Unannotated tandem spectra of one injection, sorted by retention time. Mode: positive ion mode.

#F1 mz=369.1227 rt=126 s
* 356.063=54
* 302.060=23
* 286.016=100
* 284.976=46
* 270.013=15
* 150.053=16
* 147.017=33
* 130.078=35
* 129.069=69
* 112.038=26
* 111.012=61
* 101.022=34
* 92.048=16
* 90.977=56
* 74.021=17
* 72.972=49
* 71.006=25
* 56.973=16

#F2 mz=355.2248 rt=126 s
* 284.950=100
* 269.061=17
* 90.960=55
* 73.045=59

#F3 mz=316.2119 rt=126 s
* 298.274=29
* 263.169=58
* 226.888=47
* 216.186=66
* 204.003=40
* 203.254=32
* 150.072=25
* 139.161=63
* 123.130=65
* 121.074=37
* 104.914=27
* 96.962=32
* 93.036=25
* 90.956=51
* 83.019=27
* 80.989=69
* 69.019=30
* 56.914=100

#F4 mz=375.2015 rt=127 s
* 357.821=13
* 357.090=16
* 287.269=11
* 286.956=26
* 271.076=16
* 269.916=12
* 254.792=17
* 253.989=17
* 247.024=15
* 240.814=12
* 201.082=14
* 174.924=13
* 160.899=14
* 148.937=18
* 116.945=13
* 99.035=100
* 90.932=22
* 73.002=13

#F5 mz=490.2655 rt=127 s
* 455.226=19
* 437.819=19
* 420.427=29
* 419.945=34
* 415.329=21
* 401.864=30
* 387.278=17
* 342.128=41
* 313.213=23
* 295.133=17
* 266.729=49
* 207.048=36
* 204.985=31
* 191.045=26
* 177.226=18
* 148.868=28
* 98.992=100
* 97.088=37

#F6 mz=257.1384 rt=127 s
* 238.932=26
* 200.977=15
* 183.150=20
* 147.144=16
* 144.989=15
* 142.127=44
* 135.974=64
* 122.022=57
* 109.106=24
* 108.008=100
* 99.025=16
* 95.122=19
* 89.008=15
* 85.058=15
* 83.082=17
* 81.042=15
* 57.068=59
* 54.943=30

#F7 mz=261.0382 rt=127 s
* 243.147=69
* 219.050=67
* 215.831=28
* 205.228=30
* 201.223=34
* 187.177=28
* 177.200=24
* 173.060=26
* 159.814=100
* 148.993=36
* 147.063=41
* 143.116=25
* 136.985=25
* 135.096=31
* 112.048=25
* 69.007=32
* 56.955=80
* 44.906=27

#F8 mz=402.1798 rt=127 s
* 314.074=17
* 299.979=37
* 296.167=81
* 295.079=25
* 240.032=63
* 239.050=53
* 228.058=15
* 226.025=72
* 225.050=79
* 222.091=48
* 221.049=36
* 185.035=18
* 171.113=33
* 167.066=26
* 148.967=24
* 100.057=31
* 99.032=100
* 72.968=16

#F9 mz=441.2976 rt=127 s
* 352.141=42
* 153.060=6
* 99.046=100

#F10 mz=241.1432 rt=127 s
* 223.076=38
* 213.076=29
* 197.012=100
* 184.991=20
* 157.178=18
* 156.863=18
* 125.060=18
* 120.987=19
* 111.033=21
* 109.106=22
* 105.048=24
* 97.082=25
* 95.038=30
* 83.059=30
* 80.991=22
* 68.988=43
* 56.894=39
* 54.902=37

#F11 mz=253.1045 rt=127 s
* 235.033=19
* 228.997=38
* 217.135=17
* 197.064=86
* 179.078=18
* 159.025=20
* 150.938=19
* 141.054=81
* 137.049=22
* 123.064=35
* 109.091=24
* 107.082=22
* 98.964=100
* 97.026=31
* 95.078=27
* 80.985=22
* 59.043=18
* 57.016=64

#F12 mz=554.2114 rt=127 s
* 413.269=67
* 370.994=85
* 357.105=36
* 355.139=80
* 299.218=51
* 298.785=39
* 285.114=37
* 241.950=48
* 241.088=53
* 240.762=36
* 240.127=39
* 239.073=65
* 227.025=52
* 224.944=41
* 223.147=100
* 222.021=34
* 221.117=68
* 167.120=35

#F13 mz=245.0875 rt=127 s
* 227.175=23
* 222.040=65
* 218.860=14
* 216.959=61
* 204.053=65
* 162.912=100
* 160.961=68
* 147.058=12
* 144.914=70
* 114.095=15
* 108.958=14
* 99.066=56
* 86.015=19
* 84.088=26
* 83.086=50
* 72.921=18
* 57.067=20
* 54.928=77

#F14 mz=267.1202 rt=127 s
* 249.089=100
* 207.139=37
* 177.178=38
* 151.029=30
* 139.010=33
* 137.054=47
* 135.140=30
* 133.019=31
* 123.113=61
* 118.878=29
* 109.050=76
* 107.137=27
* 99.052=92
* 94.984=57
* 84.940=85
* 81.053=53
* 68.969=57
* 56.976=71

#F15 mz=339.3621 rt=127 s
* 321.241=70
* 293.327=33
* 292.981=22
* 257.111=35
* 243.794=25
* 241.265=28
* 220.891=21
* 219.087=30
* 176.977=22
* 125.146=27
* 111.117=44
* 101.004=29
* 96.953=34
* 84.938=49
* 83.070=100
* 71.100=95
* 69.064=89
* 54.937=28

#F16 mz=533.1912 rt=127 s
* 516.257=13
* 370.127=14
* 369.217=14
* 299.917=30
* 299.232=23
* 296.049=11
* 294.970=22
* 240.062=60
* 239.008=100
* 226.910=11
* 226.018=38
* 225.009=53
* 222.002=42
* 221.040=49
* 168.122=13
* 167.035=21
* 148.946=18
* 73.006=15

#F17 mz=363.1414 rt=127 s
* 345.226=6
* 250.960=8
* 165.019=5
* 148.999=100
* 57.005=34

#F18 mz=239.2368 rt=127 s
* 221.045=100
* 175.082=10
* 163.026=10
* 137.070=19
* 133.074=21
* 123.038=33
* 119.042=14
* 104.984=41
* 95.067=20
* 92.966=13
* 90.984=66
* 89.004=41
* 83.034=12
* 81.027=19
* 72.993=32
* 71.081=11
* 56.984=32
* 44.918=43

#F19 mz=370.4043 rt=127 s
* 328.071=30
* 300.010=100
* 299.084=48
* 283.997=9
* 283.082=5
* 281.934=17
* 226.968=7
* 167.990=53
* 167.013=79
* 150.016=41
* 149.056=78
* 111.069=6
* 99.047=6
* 90.996=9
* 85.101=4
* 72.944=11
* 71.029=4
* 57.001=7

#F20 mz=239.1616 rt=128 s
* 224.880=14
* 221.930=100
* 214.037=20
* 212.247=17
* 184.045=26
* 176.988=18
* 170.197=14
* 158.060=44
* 153.144=13
* 115.950=17
* 111.062=27
* 109.126=22
* 98.897=20
* 91.041=72
* 89.044=35
* 88.032=17
* 82.963=13
* 56.905=17

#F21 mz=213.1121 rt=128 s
* 167.865=9
* 157.958=20
* 140.926=72
* 121.110=12
* 115.148=7
* 109.017=6
* 105.106=12
* 101.918=6
* 100.069=6
* 98.968=9
* 94.986=100
* 88.052=15
* 83.040=6
* 71.087=6
* 70.093=15
* 68.937=13
* 56.967=26
* 45.935=7

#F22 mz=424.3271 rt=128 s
* 352.271=4
* 282.969=7
* 110.895=5
* 101.122=4
* 99.044=100
* 58.929=5
* 56.924=11

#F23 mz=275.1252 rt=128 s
* 257.235=100
* 229.048=25
* 213.258=23
* 177.069=23
* 173.022=29
* 169.083=22
* 159.066=28
* 149.086=24
* 147.103=47
* 136.926=23
* 133.007=42
* 122.985=54
* 108.959=31
* 97.059=40
* 88.968=27
* 85.085=30
* 80.982=38
* 56.961=66

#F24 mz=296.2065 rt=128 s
* 228.026=12
* 226.887=9
* 225.990=100
* 225.003=40
* 92.011=9
* 91.010=28
* 87.095=14
* 74.001=6
* 73.024=18
* 56.964=5

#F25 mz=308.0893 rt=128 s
* 290.326=9
* 247.914=8
* 236.017=9
* 214.065=14
* 170.856=13
* 159.014=9
* 128.999=14
* 121.962=22
* 121.025=22
* 116.986=14
* 100.966=100
* 100.011=8
* 98.994=13
* 90.938=15
* 81.110=8
* 72.921=10
* 58.932=43
* 56.988=33

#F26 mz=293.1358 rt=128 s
* 275.063=8
* 202.053=5
* 180.995=5
* 175.111=6
* 163.172=5
* 149.000=17
* 122.992=14
* 111.023=4
* 109.033=9
* 107.095=9
* 101.049=100
* 96.921=6
* 95.056=7
* 83.038=5
* 80.972=5
* 70.947=8
* 58.951=13
* 56.937=9

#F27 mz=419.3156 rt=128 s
* 392.928=9
* 377.191=9
* 361.139=11
* 321.253=16
* 315.334=10
* 300.034=10
* 259.913=11
* 212.266=9
* 172.147=55
* 171.056=100
* 149.938=16
* 149.047=27
* 98.861=8
* 86.021=16
* 85.113=29
* 72.042=11
* 71.068=43
* 56.908=30

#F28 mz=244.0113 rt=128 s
* 226.220=12
* 215.973=10
* 188.084=5
* 180.216=5
* 159.920=28
* 157.912=5
* 129.884=5
* 112.060=8
* 84.895=9
* 83.050=100
* 72.958=20
* 54.911=70

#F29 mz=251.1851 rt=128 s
* 235.163=60
* 228.808=17
* 223.969=8
* 196.075=28
* 193.040=10
* 152.126=10
* 151.098=15
* 149.975=18
* 148.128=8
* 138.018=8
* 101.024=22
* 98.961=14
* 98.057=9
* 97.084=9
* 96.126=18
* 59.966=52
* 58.972=100
* 56.913=46

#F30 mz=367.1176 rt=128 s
* 350.415=7
* 331.332=6
* 307.187=14
* 294.932=8
* 289.027=6
* 276.942=6
* 244.904=8
* 243.976=100
* 225.979=44
* 162.898=7
* 123.107=14
* 117.062=11
* 111.002=10
* 96.985=12
* 84.969=15
* 68.970=12
* 58.924=45
* 56.957=25

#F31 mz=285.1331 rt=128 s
* 269.061=100
* 267.136=47
* 215.999=47
* 160.968=30
* 159.842=77
* 144.001=62
* 143.115=71
* 142.015=83
* 137.110=28
* 125.162=35
* 109.047=33
* 99.109=96
* 89.075=33
* 88.057=37
* 69.049=44
* 62.934=41
* 56.936=85
* 54.942=59

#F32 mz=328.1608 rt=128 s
* 328.160=81
* 310.147=7
* 251.170=5
* 238.994=100
* 238.188=9
* 234.078=12
* 226.986=6
* 225.065=19
* 224.738=14
* 221.056=73
* 154.018=7
* 152.910=5
* 98.939=23
* 97.111=4
* 91.067=6
* 85.021=5
* 73.027=11
* 57.022=8

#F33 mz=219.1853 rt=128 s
* 141.019=33
* 105.098=15
* 95.027=100
* 77.015=19

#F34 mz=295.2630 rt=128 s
* 226.907=17
* 225.113=100
* 91.036=23
* 73.024=24
* 56.931=6

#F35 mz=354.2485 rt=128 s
* 337.186=19
* 336.281=10
* 319.112=15
* 293.962=10
* 269.024=11
* 225.214=13
* 220.868=9
* 182.174=12
* 170.036=10
* 135.902=10
* 121.078=9
* 111.106=9
* 102.961=31
* 100.949=9
* 99.015=12
* 87.094=100
* 71.018=12
* 58.996=77

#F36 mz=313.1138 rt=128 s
* 226.947=24
* 226.182=42
* 225.103=24
* 203.069=89
* 185.037=31
* 151.003=28
* 149.878=32
* 149.048=70
* 139.050=100
* 111.113=19
* 97.090=23
* 92.999=12
* 92.072=68
* 91.031=98
* 81.037=45
* 71.071=41
* 68.974=14
* 55.897=11

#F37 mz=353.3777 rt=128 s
* 335.254=83
* 256.990=19
* 210.158=26
* 151.177=21
* 145.059=32
* 125.079=20
* 123.039=22
* 114.956=20
* 112.890=20
* 111.152=31
* 100.083=19
* 99.098=76
* 97.128=51
* 85.029=60
* 83.003=51
* 68.979=43
* 56.937=100
* 54.971=26

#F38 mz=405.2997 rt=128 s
* 387.268=44
* 302.041=36
* 298.828=46
* 297.981=71
* 297.274=34
* 242.022=56
* 241.121=53
* 240.242=41
* 239.850=34
* 227.975=80
* 227.114=100
* 225.958=64
* 224.125=61
* 222.175=43
* 148.926=91
* 135.066=33
* 71.036=75
* 56.946=58

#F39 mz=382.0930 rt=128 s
* 336.200=28
* 329.149=27
* 318.148=27
* 316.704=32
* 272.251=43
* 269.818=38
* 259.194=27
* 258.843=80
* 246.857=24
* 240.891=100
* 233.153=27
* 175.044=48
* 164.044=26
* 127.978=45
* 115.109=74
* 101.032=57
* 90.954=61
* 58.949=66

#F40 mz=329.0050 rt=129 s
* 312.107=7
* 277.260=6
* 241.097=22
* 239.086=6
* 227.026=8
* 222.970=17
* 185.901=4
* 178.103=4
* 154.949=5
* 148.938=41
* 98.890=32
* 97.072=4
* 95.100=7
* 91.018=100
* 56.947=10

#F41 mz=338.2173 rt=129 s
* 303.171=14
* 256.128=11
* 253.127=8
* 235.790=7
* 203.920=8
* 197.244=6
* 168.826=7
* 167.054=9
* 165.135=9
* 159.041=7
* 153.965=6
* 146.069=6
* 111.010=21
* 101.063=100
* 87.077=16
* 82.944=13
* 72.015=7
* 59.023=10

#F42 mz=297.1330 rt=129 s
* 283.906=22
* 282.082=35
* 280.995=16
* 228.023=100
* 226.994=31
* 226.022=63
* 182.053=16
* 174.060=13
* 98.986=38
* 92.014=14
* 91.123=26
* 89.051=19
* 80.949=14
* 72.945=21
* 70.019=19
* 68.984=14
* 56.909=35
* 54.956=32

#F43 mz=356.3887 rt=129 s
* 309.975=9
* 287.029=8
* 286.030=100
* 285.217=12
* 284.839=25
* 268.816=9
* 249.017=28
* 177.112=22
* 136.992=8
* 120.987=8
* 98.984=13
* 97.059=8
* 91.062=48
* 86.949=7
* 72.984=56
* 71.081=12
* 69.087=10
* 56.945=25

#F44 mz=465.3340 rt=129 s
* 449.232=24
* 432.987=28
* 393.040=69
* 368.063=34
* 363.044=53
* 362.715=24
* 362.379=43
* 361.155=40
* 284.024=45
* 228.210=23
* 225.044=39
* 223.224=76
* 179.040=100
* 167.099=32
* 142.038=26
* 135.105=72
* 93.111=25
* 91.003=29

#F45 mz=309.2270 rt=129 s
* 239.004=100
* 227.067=6
* 224.979=36
* 221.150=79
* 91.127=20
* 73.009=19
* 57.004=10

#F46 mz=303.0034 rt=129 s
* 303.003=74
* 285.100=53
* 267.176=23
* 245.208=20
* 242.974=32
* 214.987=23
* 212.974=74
* 203.215=18
* 201.257=18
* 188.982=20
* 164.980=22
* 132.955=27
* 109.006=22
* 100.026=70
* 99.027=100
* 95.003=17
* 80.958=35
* 57.008=19

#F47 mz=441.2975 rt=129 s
* 429.078=5
* 414.213=11
* 387.212=5
* 384.913=6
* 379.133=6
* 370.899=5
* 353.053=21
* 315.171=6
* 290.090=5
* 286.040=9
* 253.886=8
* 153.926=6
* 140.889=5
* 116.980=12
* 100.042=34
* 99.025=100
* 80.962=6
* 58.924=17

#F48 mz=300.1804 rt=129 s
* 282.092=44
* 265.266=52
* 241.268=37
* 240.250=27
* 229.082=30
* 215.203=35
* 157.154=24
* 142.095=19
* 137.141=18
* 122.973=52
* 107.037=22
* 95.045=21
* 88.994=42
* 85.096=17
* 83.068=18
* 72.999=18
* 70.969=49
* 57.013=100

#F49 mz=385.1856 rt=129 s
* 300.010=32
* 296.093=17
* 240.040=52
* 239.115=38
* 228.056=11
* 227.053=10
* 226.024=97
* 225.094=100
* 222.112=34
* 221.030=23
* 219.037=14
* 168.097=12
* 167.022=18
* 148.987=23
* 99.002=13
* 91.027=28
* 74.038=13
* 72.996=22

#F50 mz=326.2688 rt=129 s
* 309.037=8
* 250.978=17
* 233.051=27
* 175.006=10
* 171.031=4
* 152.979=15
* 137.086=5
* 99.015=100
* 95.030=8
* 71.103=4
* 66.998=5
* 57.066=10

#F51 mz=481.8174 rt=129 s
* 479.774=16
* 473.539=17
* 443.698=27
* 437.205=21
* 426.005=86
* 418.854=21
* 418.173=17
* 413.885=25
* 410.158=18
* 407.877=100
* 407.462=66
* 406.908=16
* 389.831=21
* 340.192=25
* 337.832=18
* 307.763=25
* 278.068=38
* 142.180=18

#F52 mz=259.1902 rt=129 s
* 241.132=48
* 215.040=100
* 212.921=46
* 189.153=35
* 185.004=49
* 174.964=34
* 166.933=40
* 158.993=66
* 147.152=37
* 142.970=32
* 129.030=81
* 123.004=30
* 111.027=74
* 109.117=37
* 100.987=73
* 95.073=31
* 56.921=48
* 54.891=58

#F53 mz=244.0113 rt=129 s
* 228.092=6
* 218.242=6
* 217.859=8
* 205.150=7
* 204.124=7
* 190.075=6
* 168.885=8
* 165.024=12
* 161.928=21
* 161.109=7
* 129.056=11
* 114.993=100
* 110.982=16
* 101.007=6
* 99.070=7
* 96.999=18
* 69.017=39
* 54.960=12

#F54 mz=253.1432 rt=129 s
* 228.978=94
* 197.049=63
* 192.977=28
* 179.163=42
* 174.983=24
* 151.039=29
* 141.029=98
* 137.141=43
* 133.098=22
* 123.136=34
* 109.149=49
* 99.061=100
* 97.012=30
* 95.102=32
* 85.063=27
* 81.027=27
* 68.981=33
* 56.973=69

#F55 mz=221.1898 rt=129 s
* 207.077=4
* 179.109=4
* 161.042=6
* 142.972=6
* 105.025=5
* 95.003=22
* 90.972=100
* 75.041=5
* 72.998=94

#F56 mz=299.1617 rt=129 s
* 285.060=19
* 283.097=61
* 281.247=91
* 280.882=54
* 228.903=24
* 225.144=16
* 158.132=17
* 122.984=25
* 110.962=36
* 109.107=19
* 98.965=25
* 95.062=30
* 83.094=38
* 81.117=33
* 70.941=27
* 68.894=22
* 57.027=100
* 54.905=59

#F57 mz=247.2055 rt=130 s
* 229.224=38
* 228.861=57
* 224.026=100
* 205.033=30
* 191.087=24
* 189.199=28
* 187.035=39
* 162.977=38
* 151.999=28
* 148.986=50
* 145.111=45
* 134.981=51
* 119.088=34
* 115.091=29
* 95.000=25
* 92.973=45
* 69.081=27
* 54.950=42

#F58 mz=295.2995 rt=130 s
* 226.946=17
* 225.052=100
* 91.116=24
* 73.079=22
* 57.016=6

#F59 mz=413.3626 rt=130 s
* 384.894=12
* 309.033=12
* 301.197=100
* 272.107=12
* 251.012=10
* 227.050=15
* 210.039=15
* 189.050=25
* 156.928=10
* 151.011=10
* 147.057=16
* 128.936=30
* 115.136=14
* 111.030=35
* 101.040=23
* 87.013=13
* 85.071=38
* 57.002=38

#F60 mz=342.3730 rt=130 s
* 324.128=18
* 289.287=27
* 282.212=21
* 279.209=10
* 268.152=11
* 135.839=10
* 112.957=11
* 111.113=11
* 109.053=22
* 100.102=35
* 98.981=100
* 97.009=20
* 95.078=16
* 91.050=69
* 87.009=12
* 85.109=26
* 73.072=43
* 71.074=27

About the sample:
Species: Homo sapiens
Mass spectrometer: Orbitrap Eclipse
Preparation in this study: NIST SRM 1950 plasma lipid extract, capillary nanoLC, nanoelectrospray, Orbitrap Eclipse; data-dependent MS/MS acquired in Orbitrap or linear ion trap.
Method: MS/MS in quadrupole linear ion trap
Material: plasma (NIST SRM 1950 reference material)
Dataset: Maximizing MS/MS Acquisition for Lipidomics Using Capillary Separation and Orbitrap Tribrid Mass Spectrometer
